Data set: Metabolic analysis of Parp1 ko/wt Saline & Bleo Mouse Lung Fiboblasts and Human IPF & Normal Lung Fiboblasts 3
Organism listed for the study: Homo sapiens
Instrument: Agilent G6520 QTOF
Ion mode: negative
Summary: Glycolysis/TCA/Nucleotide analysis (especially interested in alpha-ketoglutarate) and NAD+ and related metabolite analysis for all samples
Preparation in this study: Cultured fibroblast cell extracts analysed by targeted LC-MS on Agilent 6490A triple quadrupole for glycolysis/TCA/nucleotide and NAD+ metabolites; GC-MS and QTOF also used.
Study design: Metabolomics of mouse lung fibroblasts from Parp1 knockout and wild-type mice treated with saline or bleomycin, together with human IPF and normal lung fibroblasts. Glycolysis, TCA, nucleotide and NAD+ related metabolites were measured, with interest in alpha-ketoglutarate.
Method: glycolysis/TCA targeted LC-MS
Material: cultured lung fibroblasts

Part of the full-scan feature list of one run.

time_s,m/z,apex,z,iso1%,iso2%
351,449.095,7.0e2,-,-,-
351,325.014,5.1e2,-,-,-
352,858.975,6.2e2,-,-,-
352,982.306,5.9e2,-,-,-
352,487.300,5.4e2,-,-,-
353,277.043,5.5e2,-,-,-
355,225.077,8.3e2,-,-,-
355,709.940,7.2e2,-,-,-
355,329.091,6.5e2,-,-,-
355,286.099,6.4e2,-,-,-
355,311.166,6.0e2,-,-,-
355,708.000,5.5e2,-,-,-
356,142.020,6.5e2,-,-,-
356,181.005,4.8e2,-,-,-
357,305.014,1.0e3,-,-,-
357,176.990,1.0e3,-,-,-
357,183.004,9.2e2,-,-,-
357,262.059,7.9e2,-,-,-
357,984.979,7.0e2,-,-,-
357,211.066,6.7e2,-,-,-
357,185.153,5.9e2,-,-,-
357,1005.010,5.4e2,-,-,-
357,115.039,4.9e2,-,-,-
357,462.983,4.9e2,-,-,-
358,129.091,1.0e3,-,-,-
358,305.022,8.6e2,-,-,-
358,347.088,6.6e2,-,-,-
358,882.999,5.0e2,-,-,-
359,116.071,5.1e2,-,-,-
360,435.081,1.0e3,-,-,-
360,152.931,9.6e2,-,-,-
360,235.180,8.6e2,-,-,-
360,209.069,7.7e2,-,-,-
360,303.231,6.5e2,-,-,-
360,1006.987,5.8e2,-,-,-
361,347.010,8.6e2,-,-,-
361,311.170,5.4e2,-,-,-
361,325.020,5.3e2,-,-,-
361,724.484,5.1e2,-,-,-
362,250.036,8.0e2,-,-,-
